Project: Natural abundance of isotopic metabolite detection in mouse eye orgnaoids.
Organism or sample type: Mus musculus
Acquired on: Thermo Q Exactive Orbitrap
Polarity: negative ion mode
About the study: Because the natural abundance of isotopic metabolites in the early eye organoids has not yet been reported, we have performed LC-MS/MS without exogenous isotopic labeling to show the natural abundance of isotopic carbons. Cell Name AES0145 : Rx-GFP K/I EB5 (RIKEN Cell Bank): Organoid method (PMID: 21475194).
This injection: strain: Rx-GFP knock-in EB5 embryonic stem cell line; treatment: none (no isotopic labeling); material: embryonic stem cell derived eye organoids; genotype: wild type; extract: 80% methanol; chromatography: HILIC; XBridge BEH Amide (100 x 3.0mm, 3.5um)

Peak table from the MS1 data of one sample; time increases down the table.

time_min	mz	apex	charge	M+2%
13.06	425.081	8.3e5	1	9
13.06	447.062	4.7e5	-	-
13.06	116.076	1.1e5	-	-
13.06	653.008	9.4e4	-	-
13.06	251.125	7.4e4	-	-
13.06	282.975	6.2e4	-	-
13.06	97.027	5.9e4	-	-
13.08	83.025	1.0e5	-	-
13.08	846.038	9.2e4	-	-
13.11	141.193	7.3e5	-	-
13.11	141.027	3.4e5	-	-
13.11	387.053	1.9e5	-	-
13.11	840.979	1.5e5	-	-
13.11	116.063	1.3e5	-	-
13.11	145.079	9.7e4	-	-
13.11	815.021	7.6e4	-	-
13.11	305.584	6.9e4	-	-
13.11	95.026	6.7e4	-	-
13.14	141.038	1.9e5	-	-
13.14	140.993	1.1e5	-	-
13.14	221.060	1.0e5	-	-
13.14	116.076	1.0e5	-	-
13.14	170.102	8.4e4	-	-
13.14	116.038	6.2e4	-	-
13.14	794.971	5.9e4	-	-
13.16	141.063	8.7e5	-	-
13.16	130.082	1.8e5	-	-
13.16	130.069	1.1e5	-	-
13.16	223.112	1.0e5	-	-
13.16	181.072	9.8e4	-	-
13.16	148.080	9.7e4	-	-
13.16	116.046	9.4e4	-	-
13.16	448.066	8.7e4	-	-
13.16	269.044	8.1e4	-	-
13.16	281.249	8.1e4	-	-
13.16	247.120	7.0e4	-	-
13.16	759.475	6.3e4	-	-
13.16	116.105	6.2e4	-	-
13.19	891.033	8.6e4	-	-
13.19	636.047	8.4e4	-	-
13.19	534.493	6.5e4	-	-
13.19	114.020	6.5e4	-	-
13.19	182.013	6.2e4	-	-
13.19	103.023	4.7e4	-	-
13.22	141.035	2.9e5	-	-
13.22	253.217	5.0e4	-	-
13.24	209.076	6.6e4	-	-
13.24	444.084	5.9e4	-	-
13.27	89.002	2.5e5	-	-
13.27	130.092	2.1e5	-	-
13.27	821.509	1.8e5	-	-
13.27	130.051	1.6e5	-	-
13.27	90.048	1.5e5	-	-
13.27	858.018	1.4e5	-	-
13.27	769.027	1.4e5	-	-
13.27	116.076	1.1e5	-	-
13.27	79.451	9.3e4	-	-
13.27	735.511	8.6e4	-	-
13.27	874.495	6.7e4	-	-
13.27	222.015	6.5e4	-	-
13.27	386.821	6.3e4	-	-
13.27	94.039	6.1e4	-	-
13.30	140.012	1.6e5	-	-
13.30	306.066	8.7e4	-	-
13.30	155.083	8.5e4	-	-
13.32	747.493	1.7e5	-	-
13.32	455.014	1.7e5	-	-
13.32	673.978	1.4e5	-	-
13.32	721.963	1.2e5	-	-
13.32	803.967	1.1e5	-	-
13.32	810.029	1.0e5	-	-
13.32	829.496	9.1e4	2	-
13.32	511.027	8.4e4	-	-
13.32	718.471	8.3e4	-	-
13.32	79.451	6.9e4	-	-
13.32	176.093	6.4e4	-	-
13.32	387.228	6.2e4	-	-
13.35	316.060	3.2e5	-	-
13.35	677.095	2.4e5	1	-
13.35	611.147	1.7e5	-	-
13.35	203.150	1.2e5	-	-
13.35	390.034	1.1e5	-	-
13.35	336.037	8.9e4	-	-
13.35	433.011	7.0e4	-	-
13.35	647.975	6.6e4	-	-
13.35	251.125	5.9e4	-	-
13.38	327.051	5.5e5	2	-
13.38	141.008	4.0e5	-	-
13.38	165.078	3.6e5	-	-
13.38	633.128	3.2e5	1	-
13.38	759.100	3.0e5	1	-
13.38	655.110	2.6e5	-	-
13.38	368.053	2.3e5	-	-
13.38	82.003	2.3e5	-	-
13.38	173.053	2.3e5	-	-
13.38	135.051	1.4e5	-	-
13.38	585.041	9.3e4	-	-
13.38	131.035	8.7e4	-	-
13.38	132.077	6.6e4	-	-
13.41	841.104	1.6e5	-	-
13.41	544.038	1.3e5	-	-
13.41	667.046	1.2e5	-	-
13.41	136.034	9.8e4	-	-
13.41	837.987	7.1e4	-	-
13.43	140.973	8.0e5	-	-
13.43	141.064	6.1e5	-	-
13.43	89.003	1.8e5	-	-
13.43	131.085	1.1e5	-	-
13.46	468.994	1.6e5	-	-
13.46	761.032	1.2e5	-	-
13.46	679.027	1.0e5	-	-
13.46	538.018	8.9e4	-	-
13.46	708.049	8.8e4	-	-
13.46	140.240	8.6e4	-	-
13.46	596.030	5.5e4	-	-
13.51	74.025	5.5e5	-	-
13.51	304.999	1.4e5	-	-
13.51	182.013	1.2e5	-	-
13.51	624.486	9.0e4	-	-
13.51	240.080	7.8e4	-	-
13.54	575.496	2.1e5	-	-
13.54	852.959	1.1e5	-	-
13.54	308.031	1.0e5	-	-
13.54	141.049	7.2e4	-	-
13.54	688.949	6.6e4	-	-
13.57	833.489	1.3e5	-	-
13.57	140.992	1.1e5	-	-
13.57	141.107	9.2e4	-	-
13.57	118.030	6.3e4	-	-
13.59	376.097	2.1e5	-	-
13.59	175.118	1.2e5	-	-
13.59	338.044	1.1e5	-	-
13.59	116.076	1.1e5	-	-
13.59	735.511	6.2e4	-	-
13.59	137.083	5.6e4	-	-
13.62	717.048	5.0e5	1	-
13.62	727.023	4.7e5	-	-
13.62	657.500	4.4e5	-	-
13.62	594.990	2.6e5	-	-
13.62	70.340	2.3e5	-	-
13.62	305.009	2.1e5	-	-
13.62	635.994	2.1e5	-	-
13.62	758.973	1.8e5	-	-
13.62	676.969	1.7e5	-	-
13.62	699.005	1.7e5	-	-
13.62	799.052	1.6e5	-	-
13.62	70.339	1.3e5	-	-
13.62	554.042	1.3e5	-	-
13.62	869.998	1.3e5	-	-
13.62	635.966	1.3e5	-	-
13.62	628.480	1.3e5	-	-
13.62	745.051	1.1e5	-	-
13.62	781.511	1.0e5	-	-
13.62	729.980	1.0e5	-	-
13.62	895.026	9.6e4	-	-
13.62	619.022	8.0e4	-	-
13.62	701.027	7.4e4	-	-
13.62	97.027	6.3e4	-	-
13.65	668.980	4.8e5	2	-
13.65	750.986	3.8e5	2	-
13.65	822.011	3.4e5	-	-
13.65	616.500	3.1e5	-	-
13.65	586.975	2.7e5	2	-
13.65	832.988	2.6e5	-	-
13.65	762.967	2.6e5	-	-
13.65	778.998	2.2e5	-	-
13.65	792.490	2.0e5	-	-
13.65	850.533	2.0e5	2	-
13.65	862.514	1.9e5	2	-
13.65	614.989	1.8e5	-	-
13.65	680.963	1.8e5	-	-
13.65	741.009	1.5e5	-	-
13.65	676.997	1.2e5	-	-
13.65	138.056	1.1e5	-	-
13.65	881.978	1.0e5	-	-
13.65	347.021	9.9e4	-	-
13.65	554.492	9.8e4	-	-
13.65	540.102	6.9e4	-	-
13.65	282.975	5.7e4	-	-
13.67	128.005	5.8e5	-	-
13.67	116.063	1.4e5	-	-
13.67	281.164	8.4e4	-	-
13.67	520.476	7.8e4	-	-
13.67	858.520	7.7e4	-	-
13.67	636.495	7.1e4	-	-
13.67	879.554	6.8e4	-	-
13.70	140.971	8.1e5	-	-
13.70	658.002	5.1e5	1	-
13.70	709.983	4.5e5	-	-
13.70	264.016	1.8e5	-	-
13.70	809.529	1.7e5	-	-
13.70	602.977	1.0e5	-	-
13.70	776.515	9.2e4	-	-
13.70	797.548	8.9e4	-	-
13.70	874.494	7.0e4	-	-
13.70	191.112	5.6e4	-	-
13.73	533.991	3.5e5	-	-
13.73	645.019	2.4e5	-	-
13.73	553.011	2.0e5	-	-
13.73	873.992	1.9e5	-	-
13.73	545.971	1.7e5	-	-
13.73	305.164	1.1e5	-	-
13.73	223.108	1.0e5	-	-
13.73	691.968	9.7e4	-	-
13.73	608.991	9.4e4	-	-
13.73	131.035	9.2e4	-	-
13.73	106.041	5.4e4	-	-
13.76	263.475	5.3e5	2	-
13.76	293.486	2.4e5	-	-
13.76	82.003	2.1e5	-	-
13.76	609.964	1.4e5	-	-
13.76	112.054	9.4e4	-	-
13.76	561.479	9.2e4	2	-
13.76	429.024	8.7e4	-	-
13.76	132.076	8.1e4	-	-
13.76	140.982	7.9e4	-	-
13.76	142.065	6.2e4	-	-
13.76	845.973	6.2e4	-	-
13.76	565.970	5.6e4	-	-
13.76	364.980	5.4e4	-	-
13.78	122.022	5.3e5	-	-
13.78	141.036	3.7e5	3	-
13.78	223.011	2.2e5	-	-
13.78	602.480	1.3e5	-	-
13.78	861.003	1.2e5	-	-
13.78	643.484	1.1e5	2	-
13.78	479.474	1.0e5	-	-
13.78	170.102	9.1e4	-	-
13.78	635.018	8.1e4	-	-
13.78	387.229	7.0e4	-	-
13.81	698.003	8.5e5	-	-
13.81	740.007	4.7e5	-	-
13.81	705.990	3.0e5	1	-
13.81	727.524	1.9e5	2	-
13.81	776.012	1.8e5	-	-
13.81	891.030	1.7e5	-	-
13.81	90.047	1.2e5	-	-
13.81	79.452	1.1e5	-	-
13.81	606.970	1.1e5	-	-
13.81	645.520	8.5e4	-	-
13.81	897.503	7.4e4	-	-
13.81	592.029	6.8e4	-	-
13.84	141.063	9.2e5	-	-
13.84	850.031	4.1e5	-	-
13.84	627.978	4.0e5	-	-
13.84	686.022	3.9e5	-	-
13.84	844.971	2.6e5	-	-
13.84	781.010	1.4e5	-	-
13.84	759.474	6.2e4	-	-
13.84	116.038	5.3e4	-	-
13.86	89.003	1.9e5	-	-
13.86	130.093	1.8e5	-	-
13.86	304.881	9.4e4	-	-
13.89	688.978	1.2e5	-	-
13.89	141.050	8.5e4	-	-
13.89	444.084	7.0e4	-	-
13.92	141.193	7.1e5	-	-
13.92	140.840	4.7e5	-	-
13.92	148.080	1.1e5	-	-
13.92	223.371	6.4e4	-	-
13.92	61.340	3.7e4	-	-
13.94	305.000	1.1e5	-	-
13.94	223.005	1.1e5	-	-
13.94	619.023	9.4e4	-	-
13.94	199.078	8.3e4	-	-
13.94	171.047	7.7e4	-	-
13.94	136.034	7.3e4	-	-
13.94	209.999	7.3e4	-	-
13.97	132.094	6.8e4	-	-
14.00	141.037	3.1e5	3	-
14.00	686.524	1.5e5	2	-
14.00	756.046	1.4e5	-	-
14.00	90.048	1.3e5	-	-
14.00	747.991	9.3e4	-	-
14.00	858.521	7.0e4	-	-
14.00	456.017	6.6e4	-	-
14.00	416.053	6.5e4	-	-
14.00	116.046	6.4e4	-	-
14.00	176.094	5.9e4	-	-
14.00	728.526	5.5e4	-	-
14.02	615.998	8.2e5	1	-
14.02	780.007	6.3e5	2	-
14.02	61.228	5.1e5	-	-
14.02	591.025	4.7e5	-	-
14.02	768.027	4.7e5	2	-
14.02	791.988	4.0e5	-	-
14.02	809.028	3.8e5	1	-
14.02	862.012	3.2e5	-	-
14.02	698.504	3.0e5	-	-
14.02	61.227	2.9e5	-	-
14.02	739.505	2.8e5	-	-
14.02	838.051	1.8e5	2	-
14.02	710.485	1.6e5	2	-
14.02	823.015	1.3e5	-	-
14.02	706.491	1.2e5	-	-
14.02	76.258	1.1e5	-	-
14.02	604.016	1.1e5	-	-
14.02	602.977	9.5e4	-	-
14.02	96.759	9.3e4	-	-
14.02	386.820	8.3e4	-	-
14.02	814.024	8.3e4	-	-
14.02	132.076	6.2e4	-	-
14.02	73.003	6.0e4	-	-
14.05	879.051	6.3e5	1	19
14.05	493.993	2.4e5	-	-
14.05	387.000	2.4e5	-	-
14.05	468.994	1.6e5	-	-
14.05	673.030	1.1e5	-	-
14.05	145.079	1.0e5	-	-
14.05	885.971	1.0e5	-	-
14.05	608.991	9.1e4	-	-
14.05	595.492	8.7e4	-	-
14.05	247.120	8.5e4	-	-
14.05	458.099	8.1e4	-	-
14.05	673.978	8.0e4	-	-
14.05	594.964	7.6e4	-	-
14.05	149.065	7.4e4	-	-
14.05	184.059	6.8e4	-	-
14.05	187.002	5.9e4	-	-
14.05	117.260	5.7e4	-	-
14.05	254.034	5.6e4	-	-
14.05	755.982	5.1e4	-	-
14.08	140.842	3.0e5	-	-
14.08	534.493	1.2e5	-	-
14.08	201.038	1.0e5	-	-
14.10	141.062	9.1e5	-	-
14.10	116.063	1.5e5	-	-
14.10	90.048	1.5e5	-	-
14.10	362.081	9.7e4	-	-
14.10	846.038	7.6e4	-	-
14.10	500.977	6.8e4	-	-
14.10	280.160	6.3e4	-	-
14.10	296.182	5.4e4	-	-
14.10	126.067	5.3e4	-	-
14.10	117.069	4.8e4	-	-
14.10	504.970	4.2e4	-	-
14.13	142.022	2.7e5	-	-
14.13	130.082	1.6e5	-	-
14.13	140.982	7.4e4	-	-
14.13	635.018	6.2e4	-	-
14.16	83.025	1.7e5	-	-
14.16	304.882	8.9e4	-	-
14.16	97.042	8.2e4	-	-
14.16	386.825	5.6e4	-	-
14.16	101.061	5.4e4	-	-
14.19	658.978	8.5e4	-	-
14.19	223.111	6.7e4	-	-
14.19	410.062	6.0e4	-	-
14.19	97.027	5.9e4	-	-
14.19	99.047	4.6e4	-	-
14.21	553.989	2.1e5	-	-
14.21	532.982	1.4e5	-	-
14.21	119.073	1.0e5	-	-
14.21	178.973	9.6e4	-	-
14.21	121.041	8.9e4	-	-
14.21	874.493	8.8e4	-	-
14.21	141.066	8.8e4	-	-
14.21	712.966	6.2e4	-	-
14.21	140.611	6.2e4	-	-
14.21	275.012	5.8e4	-	-
14.24	140.970	5.5e5	-	-
14.24	696.993	2.4e5	-	-
14.24	428.068	2.1e5	-	-
14.24	142.996	2.1e5	-	-
14.24	411.991	1.3e5	-	-
14.24	512.987	1.3e5	-	-
14.24	157.994	1.0e5	-	-
14.24	123.056	8.5e4	-	-
14.24	322.995	8.1e4	-	-
14.24	269.043	7.1e4	-	-
14.24	606.998	6.1e4	-	-
14.24	281.249	5.9e4	-	-
14.24	182.013	5.8e4	-	-
14.24	756.085	5.5e4	-	-
14.24	234.098	4.7e4	-	-
14.27	89.021	1.3e5	-	-
14.27	140.996	9.2e4	-	-
14.27	141.041	8.2e4	-	-
14.27	281.163	7.9e4	-	-
14.27	674.082	6.6e4	-	-
14.27	130.069	6.1e4	-	-
14.27	99.047	5.8e4	-	-
14.27	251.125	5.5e4	-	-
14.29	510.071	1.9e5	-	-
14.29	116.067	1.0e5	-	-
14.29	131.084	9.7e4	-	-
14.29	140.927	9.2e4	-	-
14.29	142.087	6.9e4	-	-
14.29	282.957	4.3e4	-	-
14.32	328.984	3.6e5	-	-
14.32	141.193	2.2e5	-	-
14.32	450.980	1.5e5	-	-
14.32	116.063	1.3e5	-	-
14.32	592.075	1.0e5	-	-
14.32	181.072	9.3e4	-	-
14.32	426.961	9.0e4	-	-
14.32	598.955	8.8e4	-	-
14.32	639.959	7.8e4	-	-
14.32	120.017	7.4e4	-	-
14.32	432.044	4.4e4	-	-
